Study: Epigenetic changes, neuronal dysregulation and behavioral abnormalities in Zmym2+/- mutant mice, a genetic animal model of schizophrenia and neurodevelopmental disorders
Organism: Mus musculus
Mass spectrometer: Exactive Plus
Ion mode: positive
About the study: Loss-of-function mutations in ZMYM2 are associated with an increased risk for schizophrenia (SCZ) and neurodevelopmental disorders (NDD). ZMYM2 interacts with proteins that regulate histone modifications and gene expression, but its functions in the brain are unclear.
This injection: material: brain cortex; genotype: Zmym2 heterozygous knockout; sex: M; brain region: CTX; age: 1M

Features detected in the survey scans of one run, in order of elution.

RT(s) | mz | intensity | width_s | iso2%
551 | 686.560 | 1.3e5 | 2 | -
551 | 498.416 | 1.1e5 | 4 | -
551 | 582.474 | 1.0e5 | 1 | -
551 | 917.560 | 6.9e5 | 3 | -
551 | 596.609 | 3.9e5 | 3 | -
551 | 858.525 | 3.0e5 | 3 | -
551 | 881.562 | 2.4e5 | 2 | -
551 | 716.604 | 2.3e5 | 3 | -
551 | 728.604 | 2.1e5 | 6 | -
551 | 900.570 | 1.6e5 | 2 | -
551 | 530.515 | 1.3e5 | 2 | -
551 | 883.605 | 1.2e5 | 2 | -
551 | 796.626 | 6.3e5 | 3 | -
551 | 597.612 | 3.1e5 | 2 | -
551 | 798.542 | 2.9e5 | 4 | -
551 | 441.298 | 2.6e5 | 10 | -
551 | 845.588 | 2.6e5 | 2 | -
551 | 714.589 | 2.3e5 | 4 | -
551 | 893.560 | 2.2e5 | 2 | -
551 | 623.620 | 2.0e5 | 2 | -
551 | 782.605 | 1.4e5 | 2 | -
551 | 605.476 | 1.3e5 | 2 | -
551 | 542.442 | 1.3e5 | 2 | -
551 | 348.311 | 1.2e5 | 1 | -
551 | 314.277 | 1.1e5 | 2 | -
551 | 388.342 | 1.1e5 | 3 | -
551 | 394.295 | 9.9e4 | 2 | -
551 | 537.488 | 9.2e4 | 2 | -
552 | 580.567 | 3.9e5 | 3 | -
552 | 237.075 | 3.6e5 | 5 | -
552 | 587.549 | 3.2e5 | 4 | -
552 | 359.316 | 2.1e5 | 9 | -
552 | 755.544 | 1.7e5 | 2 | -
552 | 424.778 | 1.6e5 | 1 | -
552 | 451.361 | 1.5e5 | 1 | -
552 | 284.295 | 1.4e5 | 3 | -
552 | 256.264 | 9.4e4 | 3 | -
552 | 824.616 | 7.0e5 | 3 | -
552 | 738.623 | 2.4e5 | 3 | -
552 | 302.269 | 1.7e5 | 2 | -
552 | 690.515 | 1.1e5 | 2 | -
552 | 602.548 | 1.0e5 | 1 | -
552 | 684.556 | 4.7e5 | 2 | -
552 | 780.631 | 2.7e5 | 5 | -
552 | 606.553 | 2.7e5 | 3 | -
552 | 775.642 | 1.7e5 | 2 | -
552 | 788.550 | 1.4e5 | 1 | -
552 | 689.510 | 1.2e5 | 2 | -
552 | 766.574 | 3.7e5 | 2 | -
552 | 834.524 | 2.4e5 | 4 | -
552 | 829.681 | 2.1e5 | 3 | -
552 | 581.570 | 2.0e5 | 2 | -
552 | 399.347 | 1.1e5 | 2 | -
552 | 402.358 | 1.0e5 | 3 | -
553 | 569.433 | 3.1e5 | 2 | -
553 | 589.531 | 2.7e5 | 3 | -
553 | 339.345 | 2.0e5 | 5 | -
553 | 329.160 | 1.5e5 | 4 | -
553 | 540.463 | 1.4e5 | 2 | -
553 | 618.582 | 1.3e5 | 2 | -
553 | 605.551 | 3.9e5 | 5 | -
553 | 598.542 | 1.5e5 | 2 | -
553 | 781.636 | 1.5e5 | 1 | -
553 | 808.665 | 1.4e5 | 1 | -
553 | 230.248 | 1.1e5 | 2 | -
553 | 853.572 | 3.2e5 | 5 | -
553 | 847.648 | 1.8e5 | 2 | -
553 | 531.478 | 4.1e5 | 5 | -
554 | 419.352 | 5.9e5 | 4 | -
554 | 786.088 | 3.6e5 | 2 | -
554 | 852.570 | 5.0e5 | 5 | -
554 | 782.073 | 4.5e5 | 3 | -
555 | 772.573 | 5.5e5 | 3 | -
555 | 775.097 | 4.6e5 | 3 | -
555 | 807.574 | 3.4e5 | 8 | -
555 | 742.535 | 2.7e5 | 3 | -
555 | 400.778 | 3.9e5 | 3 | -
555 | 752.045 | 1.8e5 | 3 | -
555 | 358.368 | 1.6e5 | 5 | -
555 | 368.425 | 1.3e5 | 4 | -
555 | 781.572 | 4.1e5 | 3 | -
555 | 532.481 | 1.8e5 | 5 | -
556 | 794.605 | 7.5e5 | 3 | -
556 | 821.657 | 5.8e5 | 2 | -
556 | 796.522 | 3.1e5 | 3 | -
556 | 806.571 | 6.6e5 | 2 | -
556 | 862.555 | 7.2e5 | 3 | -
556 | 824.660 | 5.2e5 | 6 | -
556 | 846.644 | 4.0e5 | 6 | -
556 | 848.616 | 2.8e5 | 3 | -
556 | 809.586 | 2.7e5 | 4 | -
556 | 566.550 | 1.9e5 | 3 | -
556 | 732.610 | 2.2e5 | 2 | -
556 | 956.850 | 1.6e5 | 2 | -
557 | 665.510 | 5.0e5 | 3 | -
557 | 808.626 | 3.9e5 | 3 | -
557 | 736.542 | 2.6e5 | 3 | -
557 | 745.560 | 2.4e5 | 2 | -
557 | 816.548 | 4.7e5 | 2 | -
557 | 636.556 | 4.4e5 | 4 | -
557 | 786.643 | 4.0e5 | 1 | -
557 | 858.598 | 2.8e5 | 3 | -
557 | 674.573 | 2.6e5 | 3 | -
557 | 662.562 | 2.4e5 | 4 | -
557 | 484.400 | 1.7e5 | 3 | -
557 | 789.052 | 1.6e5 | 2 | -
557 | 634.542 | 1.5e5 | 1 | -
557 | 722.594 | 1.4e5 | 2 | -
557 | 238.067 | 8.9e4 | 2 | -
557 | 939.822 | 4.5e5 | 4 | -
557 | 708.512 | 2.5e5 | 2 | -
557 | 589.531 | 2.0e5 | 4 | -
558 | 822.658 | 3.1e5 | 3 | -
558 | 714.588 | 2.3e5 | 4 | -
558 | 498.415 | 1.3e5 | 4 | -
558 | 355.320 | 1.3e5 | 2 | -
558 | 497.457 | 1.1e5 | 2 | -
558 | 272.258 | 1.0e5 | 2 | -
558 | 820.523 | 5.7e5 | 3 | -
558 | 591.496 | 5.5e5 | 4 | -
558 | 766.585 | 2.1e5 | 2 | -
558 | 758.616 | 1.8e5 | 2 | -
558 | 508.283 | 1.6e5 | 3 | -
558 | 310.238 | 1.5e5 | 5 | -
558 | 796.033 | 5.1e5 | 2 | -
558 | 600.556 | 4.4e5 | 3 | -
558 | 420.355 | 2.6e5 | 3 | -
558 | 924.270 | 2.5e5 | 2 | -
558 | 447.347 | 1.7e5 | 6 | -
558 | 369.352 | 1.5e5 | 4 | -
558 | 567.573 | 1.4e5 | 2 | -
558 | 383.316 | 1.3e5 | 2 | -
558 | 329.159 | 1.2e5 | 4 | -
558 | 815.514 | 3.7e5 | 3 | -
558 | 579.535 | 2.5e5 | 3 | -
558 | 926.270 | 2.4e5 | 2 | -
558 | 732.587 | 2.3e5 | 3 | -
558 | 730.618 | 1.9e5 | 3 | -
558 | 285.243 | 1.7e5 | 6 | -
558 | 302.269 | 1.4e5 | 4 | -
558 | 433.331 | 1.3e5 | 3 | -
558 | 538.538 | 1.1e5 | 2 | -
558 | 532.439 | 1.0e5 | 2 | -
559 | 592.499 | 2.5e5 | 2 | -
559 | 637.559 | 2.4e5 | 4 | -
559 | 364.256 | 2.0e5 | 5 | -
559 | 400.342 | 1.3e5 | 2 | -
559 | 411.347 | 1.1e5 | 5 | -
559 | 540.427 | 1.0e5 | 3 | -
559 | 734.605 | 7.3e5 | 3 | -
559 | 825.619 | 5.2e5 | 3 | -
559 | 795.533 | 3.0e5 | 3 | -
559 | 925.270 | 1.7e5 | 3 | -
559 | 339.345 | 1.7e5 | 3 | -
559 | 569.514 | 1.6e5 | 3 | -
559 | 255.232 | 1.3e5 | 4 | -
559 | 635.540 | 3.0e5 | 3 | -
559 | 654.332 | 2.9e5 | 10 | -
559 | 341.305 | 2.7e5 | 6 | -
559 | 796.536 | 2.7e5 | 4 | -
560 | 814.509 | 6.2e5 | 3 | -
560 | 588.547 | 3.6e5 | 3 | -
560 | 812.659 | 3.5e5 | 2 | -
560 | 841.641 | 3.2e5 | 2 | -
560 | 821.526 | 3.1e5 | 4 | -
560 | 529.462 | 2.7e5 | 4 | -
560 | 816.575 | 2.5e5 | 2 | -
560 | 442.390 | 1.0e5 | 2 | -
560 | 820.584 | 5.8e5 | 3 | -
560 | 758.650 | 2.3e5 | 2 | -
560 | 834.641 | 2.0e5 | 2 | -
560 | 552.571 | 1.7e5 | 2 | -
560 | 531.407 | 1.9e5 | 3 | -
560 | 359.316 | 1.7e5 | 8 | -
560 | 721.556 | 1.9e5 | 2 | -
560 | 327.289 | 1.1e5 | 2 | -
561 | 801.558 | 6.9e5 | 5 | -
561 | 688.610 | 1.4e5 | 2 | -
561 | 421.322 | 1.5e5 | 2 | -
561 | 283.263 | 9.3e4 | 3 | -
561 | 413.785 | 4.9e5 | 4 | -
561 | 648.555 | 2.4e5 | 3 | -
562 | 801.112 | 4.0e5 | 4 | -
562 | 605.548 | 3.4e5 | 5 | -
562 | 808.090 | 3.7e5 | 3 | -
562 | 790.064 | 1.8e5 | 2 | -
563 | 846.668 | 7.3e5 | 6 | -
563 | 793.632 | 3.5e5 | 6 | -
563 | 404.236 | 2.1e5 | 10 | -
563 | 414.287 | 2.8e5 | 4 | -
564 | 579.582 | 3.4e5 | 5 | -
564 | 831.650 | 5.4e5 | 4 | -
564 | 847.671 | 5.3e5 | 6 | -
564 | 419.352 | 1.8e5 | 1 | -
564 | 802.573 | 7.3e5 | 4 | -
564 | 823.068 | 2.1e5 | 2 | -
565 | 802.639 | 5.9e5 | 4 | -
565 | 720.555 | 2.9e5 | 6 | -
565 | 816.574 | 2.4e5 | 5 | -
565 | 421.336 | 1.8e5 | 2 | -
565 | 612.485 | 9.4e4 | 2 | -
565 | 810.675 | 2.2e5 | 2 | -
565 | 587.544 | 1.8e5 | 3 | -
565 | 906.633 | 2.1e5 | 2 | -
565 | 531.408 | 1.7e5 | 3 | -
565 | 878.586 | 4.5e5 | 7 | -
565 | 826.677 | 2.5e5 | 2 | -
565 | 783.574 | 2.3e5 | 9 | -
565 | 730.619 | 2.1e5 | 8 | -
565 | 836.107 | 2.0e5 | 2 | -
565 | 809.596 | 1.6e5 | 3 | -
565 | 627.535 | 1.6e5 | 2 | -
565 | 766.611 | 1.4e5 | 3 | -
565 | 476.418 | 1.2e5 | 11 | -
565 | 432.886 | 8.5e4 | 1 | -
566 | 830.648 | 7.1e5 | 4 | -
566 | 806.568 | 2.7e5 | 6 | -
566 | 644.561 | 2.7e5 | 2 | -
566 | 544.494 | 2.4e5 | 4 | -
566 | 645.565 | 2.0e5 | 3 | -
566 | 732.554 | 1.7e5 | 5 | -
566 | 637.306 | 1.6e5 | 6 | -
566 | 652.635 | 1.5e5 | 2 | -
566 | 714.588 | 1.5e5 | 6 | -
566 | 722.510 | 1.4e5 | 4 | -
566 | 568.457 | 1.2e5 | 6 | -
566 | 596.489 | 9.8e4 | 3 | -
566 | 807.597 | 6.9e5 | 3 | -
566 | 834.643 | 4.6e5 | 3 | -
566 | 339.289 | 3.7e5 | 4 | -
566 | 837.548 | 3.2e5 | 15 | -
566 | 945.593 | 1.5e5 | 2 | -
566 | 357.300 | 9.5e4 | 22 | -
566 | 577.519 | 5.0e5 | 4 | -
566 | 758.606 | 2.3e5 | 3 | -
566 | 632.539 | 1.5e5 | 2 | -
566 | 655.565 | 1.5e5 | 3 | -
566 | 813.117 | 1.3e5 | 2 | -
566 | 596.530 | 1.2e5 | 3 | -
566 | 538.539 | 1.1e5 | 16 | -
566 | 413.363 | 7.6e4 | 4 | -
566 | 633.486 | 4.2e5 | 2 | -
566 | 760.619 | 3.2e5 | 3 | -
566 | 685.436 | 2.4e5 | 4 | -
566 | 812.544 | 1.9e5 | 4 | -
566 | 236.078 | 9.3e4 | 3 | -
566 | 388.342 | 9.2e4 | 30 | -
567 | 313.274 | 6.8e5 | 4 | -
567 | 866.590 | 2.5e5 | 3 | -
567 | 921.593 | 2.0e5 | 2 | -
567 | 738.543 | 1.9e5 | 2 | -
567 | 879.589 | 1.6e5 | 2 | -
567 | 649.517 | 1.2e5 | 2 | -
567 | 385.331 | 8.4e4 | 2 | -
567 | 761.654 | 7.5e5 | 4 | -
567 | 819.652 | 3.0e5 | 5 | -
567 | 827.659 | 3.0e5 | 3 | -
567 | 667.528 | 2.0e5 | 3 | -
567 | 822.538 | 1.6e5 | 9 | -
567 | 821.588 | 1.3e5 | 6 | -
567 | 824.107 | 1.1e5 | 2 | -
567 | 379.321 | 8.7e4 | 7 | -
567 | 369.337 | 8.7e4 | 5 | -
567 | 397.368 | 8.5e4 | 1 | -
567 | 226.180 | 7.7e4 | 3 | -
567 | 742.618 | 1.9e5 | 7 | -
567 | 736.576 | 1.8e5 | 11 | -
567 | 715.592 | 8.8e4 | 3 | -
568 | 796.664 | 3.2e5 | 5 | -
568 | 523.472 | 1.1e5 | 6 | -
568 | 826.624 | 9.8e4 | 2 | -
568 | 514.483 | 8.2e4 | 3 | -
568 | 818.647 | 6.4e5 | 4 | -
568 | 766.575 | 5.8e5 | 3 | -
568 | 886.629 | 1.3e5 | 5 | -
568 | 368.425 | 1.2e5 | 4 | -
568 | 481.425 | 9.8e4 | 2 | -
568 | 558.509 | 7.9e4 | 2 | -
568 | 245.051 | 7.7e4 | 5 | -
568 | 823.611 | 3.2e5 | 2 | -
568 | 663.575 | 1.3e5 | 3 | -
568 | 383.352 | 1.0e5 | 21 | -
568 | 612.484 | 8.2e4 | 34 | -
568 | 284.331 | 8.2e4 | 3 | -
568 | 282.279 | 7.8e4 | 2 | -
568 | 361.274 | 7.3e4 | 2 | -
568 | 618.545 | 1.4e5 | 3 | -
568 | 820.137 | 9.3e4 | 2 | -
568 | 300.290 | 8.5e4 | 13 | -
568 | 565.519 | 7.8e4 | 9 | -
569 | 862.632 | 7.7e5 | 4 | -
569 | 638.608 | 4.7e5 | 4 | -
569 | 884.612 | 3.1e5 | 3 | -
569 | 866.655 | 1.9e5 | 4 | -
569 | 716.603 | 1.2e5 | 4 | -
569 | 934.655 | 1.1e5 | 3 | -
569 | 531.478 | 9.6e4 | 18 | -
569 | 887.635 | 9.0e4 | 2 | -
569 | 427.378 | 8.1e4 | 2 | -
569 | 804.673 | 1.3e5 | 4 | -
569 | 566.551 | 8.5e4 | 7 | -
569 | 898.628 | 7.8e4 | 2 | -
569 | 468.389 | 7.7e4 | 2 | -
569 | 430.353 | 7.4e4 | 2 | -
569 | 814.115 | 9.0e4 | 2 | -
569 | 756.551 | 8.2e4 | 3 | -
569 | 712.607 | 8.0e4 | 4 | -
569 | 833.657 | 4.1e5 | 6 | -
569 | 371.316 | 3.3e5 | 303 | -
569 | 907.621 | 2.4e5 | 4 | -
569 | 639.612 | 1.7e5 | 3 | -
569 | 578.587 | 1.3e5 | 2 | -
569 | 901.602 | 1.3e5 | 3 | -
569 | 751.545 | 8.2e4 | 3 | -
569 | 835.654 | 7.8e4 | 2 | -
570 | 602.588 | 1.2e5 | 8 | -
570 | 570.474 | 1.1e5 | 23 | -
570 | 766.656 | 1.1e5 | 3 | -
570 | 283.263 | 1.0e5 | 170 | -
570 | 514.411 | 1.0e5 | 7 | -
570 | 634.578 | 7.7e4 | 3 | -
570 | 756.634 | 2.3e5 | 9 | -
570 | 668.561 | 1.4e5 | 2 | -
570 | 828.583 | 1.1e5 | 3 | -
570 | 601.520 | 7.8e4 | 2 | -
570 | 302.305 | 7.7e4 | 3 | -
570 | 700.588 | 5.9e5 | 3 | 20
570 | 563.523 | 3.5e5 | 70 | -
570 | 642.580 | 1.7e5 | 3 | -
570 | 708.507 | 1.3e5 | 3 | -
570 | 625.518 | 1.2e5 | 5 | -
570 | 908.585 | 9.7e4 | 3 | -
571 | 553.460 | 2.2e5 | 13 | -
571 | 470.384 | 1.3e5 | 7 | -
571 | 236.064 | 1.2e5 | 6 | -
571 | 833.610 | 1.0e5 | 4 | -
571 | 278.233 | 9.5e4 | 35 | -
571 | 355.285 | 7.3e4 | 6 | -
571 | 620.562 | 1.6e5 | 3 | -
571 | 727.596 | 7.7e4 | 2 | -
571 | 707.502 | 1.9e5 | 2 | -
571 | 600.556 | 1.9e5 | 6 | -
571 | 933.636 | 1.4e5 | 3 | -
571 | 853.677 | 1.2e5 | 3 | -
571 | 749.531 | 9.7e4 | 6 | -
571 | 430.354 | 9.1e4 | 3 | -
571 | 570.510 | 9.0e4 | 13 | -
571 | 365.305 | 7.7e4 | 4 | -
572 | 726.541 | 6.0e5 | 3 | -
572 | 857.719 | 5.4e5 | 3 | 15
572 | 773.653 | 4.8e5 | 3 | 17
572 | 768.588 | 3.8e5 | 3 | -
572 | 790.565 | 2.9e5 | 7 | -
572 | 664.623 | 2.4e5 | 3 | -
572 | 589.531 | 1.1e5 | 8 | -
572 | 285.243 | 1.1e5 | 12 | -
572 | 564.527 | 8.8e4 | 8 | -
572 | 453.358 | 7.3e4 | 5 | -
572 | 742.575 | 2.4e5 | 5 | -
572 | 799.640 | 1.1e5 | 2 | -
572 | 458.385 | 1.1e5 | 18 | -
572 | 910.628 | 1.1e5 | 2 | -
572 | 444.369 | 9.7e4 | 10 | -
572 | 551.504 | 8.0e4 | 2 | -
572 | 888.647 | 2.6e5 | 3 | -
572 | 236.066 | 2.4e5 | 3 | -
572 | 774.253 | 2.0e5 | 2 | -
572 | 481.462 | 1.6e5 | 4 | -
572 | 916.645 | 1.2e5 | 3 | -
572 | 288.278 | 1.2e5 | 2 | -
572 | 547.400 | 1.1e5 | 2 | -
572 | 605.512 | 1.1e5 | 7 | -
572 | 866.265 | 1.0e5 | 3 | -
572 | 655.336 | 1.0e5 | 16 | -
572 | 640.515 | 8.6e4 | 20 | -
572 | 670.577 | 8.4e4 | 3 | -
572 | 794.649 | 7.7e4 | 3 | -
572 | 724.610 | 7.7e4 | 2 | -
572 | 913.624 | 1.9e5 | 3 | -
572 | 744.634 | 1.6e5 | 8 | -
572 | 596.597 | 1.4e5 | 3 | -
572 | 284.295 | 1.3e5 | 290 | -
572 | 601.560 | 1.1e5 | 4 | -
572 | 686.439 | 7.9e4 | 9 | -
573 | 758.650 | 2.0e5 | 6 | -
573 | 453.394 | 7.5e4 | 11 | -
573 | 526.411 | 7.3e4 | 13 | -
573 | 832.663 | 7.4e5 | 4 | -
573 | 864.266 | 1.3e5 | 3 | -
573 | 456.369 | 1.0e5 | 6 | -
573 | 272.259 | 9.9e4 | 11 | -
573 | 269.248 | 9.6e4 | 29 | -
573 | 598.468 | 8.4e4 | 8 | -
573 | 528.499 | 7.9e4 | 10 | -
573 | 652.588 | 5.7e5 | 5 | -
573 | 800.558 | 4.5e5 | 4 | -
573 | 934.602 | 4.0e5 | 4 | 23
573 | 792.673 | 3.5e5 | 4 | -
573 | 912.620 | 2.7e5 | 3 | -
573 | 642.566 | 2.5e5 | 5 | -
